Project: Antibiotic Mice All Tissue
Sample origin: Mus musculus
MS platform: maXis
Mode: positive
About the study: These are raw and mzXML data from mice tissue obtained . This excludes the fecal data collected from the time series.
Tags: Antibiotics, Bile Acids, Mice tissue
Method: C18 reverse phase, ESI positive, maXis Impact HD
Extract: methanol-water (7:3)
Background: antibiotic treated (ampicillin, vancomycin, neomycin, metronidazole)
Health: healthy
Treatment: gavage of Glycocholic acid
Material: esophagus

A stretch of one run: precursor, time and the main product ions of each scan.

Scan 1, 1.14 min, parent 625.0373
peak_list <- data.frame(mz_array = c(622.028, 623.032, 540.003, 477.990, 558.011, 541.010, 393.967, 475.993, 455.985, 413.976, 415.970, 457.988, 331.953, 125.991),
  intensity_array = c(100, 30, 13, 7, 4, 3, 3, 3, 2, 2, 2, 2, 1, 1))

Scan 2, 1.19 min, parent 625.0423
peak_list <- data.frame(mz_array = c(622.027, 623.032, 540.009, 477.990, 558.017, 455.986, 393.970, 541.004, 475.993, 413.980, 415.975, 289.942, 559.019, 351.961),
  intensity_array = c(100, 26, 13, 6, 4, 3, 3, 3, 3, 2, 2, 1, 1, 1))

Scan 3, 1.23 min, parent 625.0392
peak_list <- data.frame(mz_array = c(622.028, 623.030, 540.006, 477.991, 558.020, 393.971, 475.990, 455.985, 541.008, 331.954, 457.979, 415.970, 413.974, 353.957),
  intensity_array = c(100, 24, 15, 6, 5, 4, 3, 3, 3, 3, 2, 2, 2, 1))

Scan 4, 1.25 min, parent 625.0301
peak_list <- data.frame(mz_array = c(622.030, 623.034, 540.007, 477.991, 558.019, 541.010, 393.974, 475.995, 455.985, 413.976, 415.974, 478.992, 331.955, 351.961),
  intensity_array = c(100, 25, 15, 7, 5, 4, 3, 3, 3, 2, 2, 2, 2, 1))

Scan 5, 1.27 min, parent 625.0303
peak_list <- data.frame(mz_array = c(622.028, 623.031, 540.005, 477.989, 558.015, 393.971, 455.986, 541.008, 475.996, 413.975, 415.970, 331.949, 289.945),
  intensity_array = c(100, 26, 14, 5, 5, 4, 4, 3, 3, 2, 2, 2, 1))

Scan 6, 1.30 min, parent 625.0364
peak_list <- data.frame(mz_array = c(622.029, 623.033, 540.007, 477.989, 558.021, 393.974, 455.990, 475.991, 541.011, 413.978, 351.956, 415.972, 331.953),
  intensity_array = c(100, 26, 14, 6, 5, 4, 3, 3, 3, 2, 2, 2, 1))

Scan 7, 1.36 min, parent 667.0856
peak_list <- data.frame(mz_array = c(622.032, 623.040, 477.989, 455.989, 444.776, 296.944, 216.152, 558.030, 329.931),
  intensity_array = c(100, 16, 7, 5, 5, 4, 4, 4, 4))

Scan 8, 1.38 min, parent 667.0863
peak_list <- data.frame(mz_array = c(622.027, 623.027, 540.002, 477.985, 622.086, 136.054),
  intensity_array = c(100, 30, 12, 7, 6, 5))

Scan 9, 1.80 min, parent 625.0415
peak_list <- data.frame(mz_array = c(622.029, 623.032, 540.006, 477.988, 558.016, 475.992, 393.969, 455.986, 541.009, 415.971, 413.976, 331.955, 351.961, 289.942),
  intensity_array = c(100, 26, 20, 9, 7, 6, 6, 5, 5, 4, 4, 3, 2, 2))

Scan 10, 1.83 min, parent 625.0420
peak_list <- data.frame(mz_array = c(622.029, 623.032, 540.004, 477.989, 558.016, 393.969, 475.995, 455.988, 415.975, 541.009, 413.976, 291.938, 331.958, 290.926),
  intensity_array = c(100, 23, 15, 6, 4, 3, 3, 3, 3, 2, 2, 1, 1, 1))

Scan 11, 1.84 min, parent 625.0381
peak_list <- data.frame(mz_array = c(622.029, 623.032, 540.006, 477.989, 558.021, 393.972, 541.009, 475.993, 455.988, 413.978, 415.971, 331.949, 351.962, 478.987),
  intensity_array = c(100, 25, 19, 8, 6, 6, 5, 4, 4, 3, 3, 3, 2, 2))

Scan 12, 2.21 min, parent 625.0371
peak_list <- data.frame(mz_array = c(622.030, 623.034, 540.006, 477.987, 558.018, 475.993, 393.969, 415.973, 413.976, 541.011, 455.990, 331.954, 351.961, 621.922),
  intensity_array = c(100, 27, 14, 6, 6, 4, 3, 3, 3, 2, 2, 2, 2, 2))

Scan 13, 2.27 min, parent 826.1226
peak_list <- data.frame(mz_array = c(622.029, 188.070, 205.097, 621.973, 189.072, 623.031, 146.058, 624.021, 206.100, 118.060, 203.051, 207.102, 132.083),
  intensity_array = c(100, 62, 24, 13, 10, 9, 9, 9, 7, 5, 5, 5, 4))

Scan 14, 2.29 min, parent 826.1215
peak_list <- data.frame(mz_array = c(622.028, 188.069, 205.095, 623.033, 189.067, 206.098, 144.076, 624.983, 624.038, 348.086, 152.053),
  intensity_array = c(100, 58, 23, 17, 7, 4, 3, 3, 2, 2, 2))

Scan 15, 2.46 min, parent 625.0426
peak_list <- data.frame(mz_array = c(622.030, 623.031, 540.007, 477.990, 558.019, 455.988, 393.969, 475.996, 413.975, 541.007, 289.943, 415.972, 331.951, 351.957),
  intensity_array = c(100, 28, 15, 6, 5, 4, 4, 3, 3, 3, 2, 2, 1, 1))

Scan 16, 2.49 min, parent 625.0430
peak_list <- data.frame(mz_array = c(622.028, 623.034, 540.005, 477.991, 558.019, 393.970, 455.984, 541.009, 475.994, 331.956, 413.975, 415.973, 290.924, 289.941),
  intensity_array = c(100, 23, 16, 5, 5, 3, 3, 3, 3, 2, 2, 2, 1, 1))

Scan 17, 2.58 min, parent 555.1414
peak_list <- data.frame(mz_array = c(248.058, 153.034, 231.041, 233.059, 426.102, 249.064, 203.048, 308.090, 408.092, 179.046, 250.057, 205.064, 162.020, 198.058),
  intensity_array = c(100, 19, 14, 12, 12, 11, 9, 9, 9, 8, 7, 7, 7, 5))

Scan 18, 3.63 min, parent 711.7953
peak_list <- data.frame(mz_array = c(129.101, 226.116, 84.081, 244.127, 213.085, 106.047, 217.081, 240.138, 102.056, 183.149, 258.140, 585.251, 84.046, 185.090),
  intensity_array = c(100, 49, 35, 35, 29, 25, 24, 23, 23, 21, 15, 13, 13, 13))

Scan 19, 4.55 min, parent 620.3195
peak_list <- data.frame(mz_array = c(540.006, 477.988, 393.972, 558.016, 475.991, 455.984, 415.976, 541.011, 413.975, 289.943, 457.982, 373.966, 331.957, 351.959),
  intensity_array = c(100, 45, 26, 25, 23, 18, 18, 18, 18, 10, 10, 8, 7, 7))

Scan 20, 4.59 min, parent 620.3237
peak_list <- data.frame(mz_array = c(540.007, 477.990, 558.015, 475.993, 393.971, 455.989, 413.980, 415.972, 331.952, 541.009, 289.942, 353.953, 333.954, 351.957),
  intensity_array = c(100, 35, 24, 20, 18, 14, 13, 12, 10, 8, 7, 7, 6, 5))

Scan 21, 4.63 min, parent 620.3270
peak_list <- data.frame(mz_array = c(540.008, 477.991, 558.017, 475.995, 393.970, 415.974, 455.988, 331.952, 541.008, 413.976, 351.958, 353.954, 333.951, 457.983),
  intensity_array = c(100, 45, 40, 20, 20, 19, 19, 14, 14, 13, 10, 8, 7, 6))

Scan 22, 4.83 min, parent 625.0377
peak_list <- data.frame(mz_array = c(622.030, 623.032, 540.008, 477.992, 558.021, 455.987, 475.997, 541.004, 393.975, 331.955, 415.972, 413.976, 351.963, 457.986),
  intensity_array = c(100, 28, 14, 6, 5, 3, 3, 2, 2, 2, 2, 2, 2, 1))

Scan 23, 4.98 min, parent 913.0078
peak_list <- data.frame(mz_array = c(201.087, 306.126, 217.080, 235.094, 243.080, 477.159, 261.090, 87.099, 86.095, 106.051, 364.130, 173.096, 288.119, 300.139),
  intensity_array = c(100, 47, 44, 43, 36, 18, 16, 15, 14, 11, 10, 9, 9, 9))

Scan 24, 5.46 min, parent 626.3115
peak_list <- data.frame(mz_array = c(623.030, 624.035, 541.006, 622.032, 558.013, 121.102, 542.012, 540.020, 479.004, 331.968, 332.959, 187.057, 444.294, 287.921),
  intensity_array = c(100, 43, 16, 14, 7, 7, 7, 7, 6, 6, 6, 6, 5, 5))

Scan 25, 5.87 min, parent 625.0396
peak_list <- data.frame(mz_array = c(622.033, 623.036, 540.008, 477.994, 558.023, 541.015, 393.973, 621.938, 475.992, 415.971, 455.989, 413.982, 373.968, 478.998),
  intensity_array = c(100, 26, 13, 5, 4, 3, 3, 3, 2, 2, 2, 2, 1, 1))

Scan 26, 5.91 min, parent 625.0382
peak_list <- data.frame(mz_array = c(622.031, 623.034, 540.007, 477.993, 393.969, 558.015, 475.992, 415.969, 455.994, 541.006, 413.978, 331.949, 351.960, 291.934),
  intensity_array = c(100, 23, 16, 7, 4, 4, 4, 3, 3, 2, 2, 2, 1, 1))

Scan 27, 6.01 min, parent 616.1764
peak_list <- data.frame(mz_array = c(616.177, 557.161, 558.169, 555.181, 614.223, 437.170, 311.263, 614.188, 519.323, 556.143, 261.099, 499.154, 184.073, 122.051),
  intensity_array = c(100, 47, 14, 8, 6, 6, 5, 4, 4, 4, 4, 3, 3, 3))

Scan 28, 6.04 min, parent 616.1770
peak_list <- data.frame(mz_array = c(616.175, 557.163, 558.164, 614.182, 601.148, 559.154, 555.153, 390.971, 438.227, 557.080, 590.162, 172.104, 582.915, 288.007),
  intensity_array = c(100, 48, 12, 10, 2, 2, 2, 2, 2, 2, 1, 1, 1, 1))

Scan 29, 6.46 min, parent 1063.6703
peak_list <- data.frame(mz_array = c(520.339, 544.339, 542.322, 104.107, 521.340, 545.343, 1063.675, 184.073, 543.331, 1061.669, 185.075, 623.442, 483.254, 105.107),
  intensity_array = c(100, 93, 46, 43, 35, 29, 27, 22, 13, 12, 7, 6, 6, 6))

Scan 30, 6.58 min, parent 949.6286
peak_list <- data.frame(mz_array = c(184.072, 496.341, 497.351, 454.294, 185.078, 498.354, 496.290, 313.268, 518.332, 86.098, 498.256, 238.116, 324.962, 476.275),
  intensity_array = c(100, 83, 16, 9, 7, 6, 6, 5, 3, 2, 2, 2, 2, 2))

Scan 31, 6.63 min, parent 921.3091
peak_list <- data.frame(mz_array = c(282.278, 283.282, 300.287, 129.102, 159.091, 297.699, 384.118, 345.146, 95.074, 227.088, 101.073, 181.093, 217.078, 193.094),
  intensity_array = c(100, 14, 13, 8, 5, 5, 4, 4, 3, 3, 3, 3, 3, 3))

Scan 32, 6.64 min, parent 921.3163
peak_list <- data.frame(mz_array = c(282.277, 300.285, 283.276, 252.267, 104.105, 265.252, 211.111, 129.106, 149.138, 812.689, 256.127, 622.032, 171.111, 415.261),
  intensity_array = c(100, 22, 13, 10, 6, 6, 6, 5, 5, 5, 5, 4, 4, 4))

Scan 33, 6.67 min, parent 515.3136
peak_list <- data.frame(mz_array = c(459.246, 104.106, 478.328, 313.271, 515.316, 146.981, 478.258, 105.110, 460.250, 86.095, 240.094, 479.328, 257.245, 419.246),
  intensity_array = c(100, 83, 15, 12, 8, 7, 6, 6, 5, 5, 3, 3, 3, 2))

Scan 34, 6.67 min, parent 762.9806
peak_list <- data.frame(mz_array = c(104.107, 184.075, 518.320, 760.590, 459.254, 519.333, 496.345, 518.266, 105.113, 515.304, 519.296, 185.078, 186.072, 183.098),
  intensity_array = c(100, 84, 40, 17, 10, 10, 9, 9, 8, 7, 7, 7, 6, 5))

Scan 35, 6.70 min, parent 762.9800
peak_list <- data.frame(mz_array = c(184.071, 104.106, 518.325, 760.579, 496.345, 519.340, 129.062, 459.246, 86.095, 105.111, 153.098, 185.074, 518.264, 760.465),
  intensity_array = c(100, 76, 37, 18, 16, 10, 9, 9, 9, 7, 7, 5, 5, 5))

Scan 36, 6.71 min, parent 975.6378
peak_list <- data.frame(mz_array = c(496.336, 497.346, 184.077, 498.357, 104.105, 478.329, 496.271, 496.195, 496.237, 315.115, 462.215, 518.313),
  intensity_array = c(100, 13, 11, 7, 6, 5, 5, 4, 4, 4, 4, 4))

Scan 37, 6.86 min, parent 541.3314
peak_list <- data.frame(mz_array = c(485.264, 104.106, 486.265, 146.979, 339.295, 504.580, 505.357, 184.071, 441.241, 184.048, 390.288),
  intensity_array = c(100, 84, 10, 10, 9, 8, 8, 7, 7, 7, 6))

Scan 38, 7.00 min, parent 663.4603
peak_list <- data.frame(mz_array = c(343.224, 344.227, 325.213, 622.034, 345.227, 104.109, 365.205, 106.050, 539.995, 318.220, 326.213, 300.996, 389.140, 253.081),
  intensity_array = c(100, 25, 17, 11, 6, 3, 3, 2, 2, 2, 2, 2, 2, 2))

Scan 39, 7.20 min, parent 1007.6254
peak_list <- data.frame(mz_array = c(482.324, 483.328, 341.306, 342.308, 526.288, 310.305, 465.315, 464.310, 484.333, 142.025, 184.066, 466.313, 216.071, 527.313),
  intensity_array = c(100, 29, 27, 12, 12, 7, 6, 6, 5, 5, 5, 5, 4, 4))

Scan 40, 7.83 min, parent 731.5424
peak_list <- data.frame(mz_array = c(377.266, 184.073, 378.268, 185.075, 379.268, 378.217),
  intensity_array = c(100, 74, 22, 3, 2, 1))

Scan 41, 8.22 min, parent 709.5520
peak_list <- data.frame(mz_array = c(353.264, 379.282, 184.070, 185.078, 380.280, 352.256, 354.266, 186.077, 355.259, 571.468, 381.285, 520.300, 541.284, 561.287),
  intensity_array = c(100, 46, 23, 14, 14, 11, 10, 9, 7, 7, 7, 6, 6, 6))

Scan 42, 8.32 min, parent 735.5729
peak_list <- data.frame(mz_array = c(379.281, 184.073, 380.283, 381.287, 185.074),
  intensity_array = c(100, 34, 24, 3, 2))

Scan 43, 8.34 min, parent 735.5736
peak_list <- data.frame(mz_array = c(379.280, 184.073, 380.284, 185.077, 381.289, 125.000, 439.322),
  intensity_array = c(100, 54, 23, 4, 3, 2, 1))

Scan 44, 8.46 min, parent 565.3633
peak_list <- data.frame(mz_array = c(565.360, 435.299, 463.300, 184.073, 109.099, 171.103, 299.306, 563.543, 242.097),
  intensity_array = c(100, 12, 7, 6, 6, 5, 4, 4, 4))

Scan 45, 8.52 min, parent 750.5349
peak_list <- data.frame(mz_array = c(184.072, 361.268, 185.076, 135.120, 146.974, 186.079, 109.103, 339.288, 609.509, 203.193, 609.551, 95.084, 131.087, 385.277),
  intensity_array = c(100, 36, 20, 14, 10, 9, 9, 8, 7, 7, 7, 6, 6, 6))

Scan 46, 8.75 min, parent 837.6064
peak_list <- data.frame(mz_array = c(184.073, 651.535, 652.533, 653.552, 185.076, 305.984, 284.000, 651.492, 85.104, 654.553, 177.164, 184.035, 131.085, 239.246),
  intensity_array = c(100, 16, 16, 13, 5, 5, 4, 4, 4, 4, 3, 3, 3, 3))

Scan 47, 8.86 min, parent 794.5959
peak_list <- data.frame(mz_array = c(184.072, 649.523, 650.512, 213.161, 95.084, 385.259, 305.982, 605.538, 135.121, 140.152, 387.253, 306.973),
  intensity_array = c(100, 19, 11, 7, 6, 6, 6, 5, 5, 4, 4, 4))

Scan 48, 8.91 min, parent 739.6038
peak_list <- data.frame(mz_array = c(381.296, 184.072, 382.300, 601.512, 185.075, 551.493, 599.508, 137.133, 383.306, 143.087, 124.017, 164.013, 248.238, 441.347),
  intensity_array = c(100, 99, 31, 10, 9, 7, 6, 6, 5, 5, 4, 4, 4, 4))

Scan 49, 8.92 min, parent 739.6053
peak_list <- data.frame(mz_array = c(381.299, 184.074, 382.304, 185.077, 736.558, 135.119, 381.212, 161.137, 601.514, 383.313, 186.078, 124.997, 290.082, 133.100),
  intensity_array = c(100, 70, 23, 16, 5, 4, 4, 4, 4, 4, 4, 3, 3, 3))

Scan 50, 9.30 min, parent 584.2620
peak_list <- data.frame(mz_array = c(299.139, 286.133, 300.144, 227.115, 287.136, 271.105, 269.109, 271.145, 211.084, 259.115, 270.111, 284.113, 229.133, 282.274),
  intensity_array = c(100, 38, 26, 8, 8, 8, 5, 5, 4, 3, 3, 3, 3, 3))

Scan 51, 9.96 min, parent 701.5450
peak_list <- data.frame(mz_array = c(184.074, 185.081, 371.098, 337.273, 364.257, 339.290, 281.973, 361.020, 244.236),
  intensity_array = c(100, 16, 13, 10, 8, 7, 6, 6, 5))

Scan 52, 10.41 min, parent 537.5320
peak_list <- data.frame(mz_array = c(282.278, 283.280, 299.301, 281.290, 264.266, 318.788, 280.266, 283.244, 282.226, 426.808, 281.263, 363.791, 265.273, 111.122),
  intensity_array = c(100, 35, 17, 15, 10, 8, 6, 5, 5, 5, 4, 4, 4, 3))

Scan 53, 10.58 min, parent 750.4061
peak_list <- data.frame(mz_array = c(709.378, 711.374, 710.382, 712.378, 385.273, 713.391, 184.074, 364.254, 148.995, 264.274, 711.301, 185.125, 245.223, 149.128),
  intensity_array = c(100, 32, 29, 15, 12, 5, 5, 5, 5, 4, 4, 3, 3, 3))

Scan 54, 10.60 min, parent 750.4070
peak_list <- data.frame(mz_array = c(709.381, 711.381, 710.387, 712.380, 184.076, 385.281, 709.271, 386.276, 365.259, 183.037, 265.275, 713.389, 148.993, 364.262),
  intensity_array = c(100, 51, 44, 14, 11, 9, 6, 4, 4, 4, 4, 3, 3, 3))

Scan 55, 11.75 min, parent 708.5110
peak_list <- data.frame(mz_array = c(551.327, 607.391, 495.272, 663.461, 608.395, 552.336, 664.459, 496.272, 609.401, 222.874, 439.199, 665.456, 224.877, 640.494),
  intensity_array = c(100, 99, 93, 67, 61, 42, 35, 22, 17, 13, 11, 10, 7, 6))

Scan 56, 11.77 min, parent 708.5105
peak_list <- data.frame(mz_array = c(551.330, 607.391, 495.265, 663.453, 608.394, 552.332, 496.270, 664.456, 609.397, 439.198, 553.336, 665.461, 497.270, 440.209),
  intensity_array = c(100, 87, 79, 51, 36, 29, 24, 22, 10, 10, 7, 5, 4, 3))

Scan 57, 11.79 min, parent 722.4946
peak_list <- data.frame(mz_array = c(685.432, 551.324, 607.384, 495.259, 552.336, 608.395, 663.452, 665.447, 664.449, 142.940, 685.332, 553.336, 496.276, 393.189),
  intensity_array = c(100, 35, 27, 17, 12, 11, 8, 7, 7, 6, 5, 5, 4, 4))

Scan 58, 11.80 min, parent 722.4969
peak_list <- data.frame(mz_array = c(685.443, 495.264, 607.389, 663.464, 551.331, 608.386, 552.339, 439.209, 664.464, 496.277, 686.433, 363.183, 184.074, 495.072),
  intensity_array = c(100, 42, 40, 28, 25, 18, 13, 10, 9, 9, 7, 6, 6, 5))

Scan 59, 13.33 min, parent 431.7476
peak_list <- data.frame(mz_array = c(184.073, 163.016, 203.021, 140.984, 419.258, 181.030, 191.000, 211.026, 124.998, 189.013, 142.979, 229.053, 201.005, 205.010),
  intensity_array = c(100, 34, 26, 21, 21, 21, 21, 21, 20, 20, 16, 16, 15, 15))

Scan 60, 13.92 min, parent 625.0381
peak_list <- data.frame(mz_array = c(622.029, 623.031, 540.008, 477.989, 475.994, 558.016, 455.988, 393.970, 541.014, 621.923, 415.970, 331.955, 413.977, 351.962),
  intensity_array = c(100, 24, 14, 5, 4, 4, 3, 3, 3, 2, 2, 2, 2, 2))

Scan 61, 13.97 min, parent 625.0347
peak_list <- data.frame(mz_array = c(622.029, 623.030, 540.005, 477.991, 558.018, 541.008, 475.995, 393.968, 455.988, 413.973, 415.976, 331.953, 351.959, 621.910),
  intensity_array = c(100, 24, 13, 6, 3, 3, 3, 3, 3, 3, 2, 2, 2, 2))
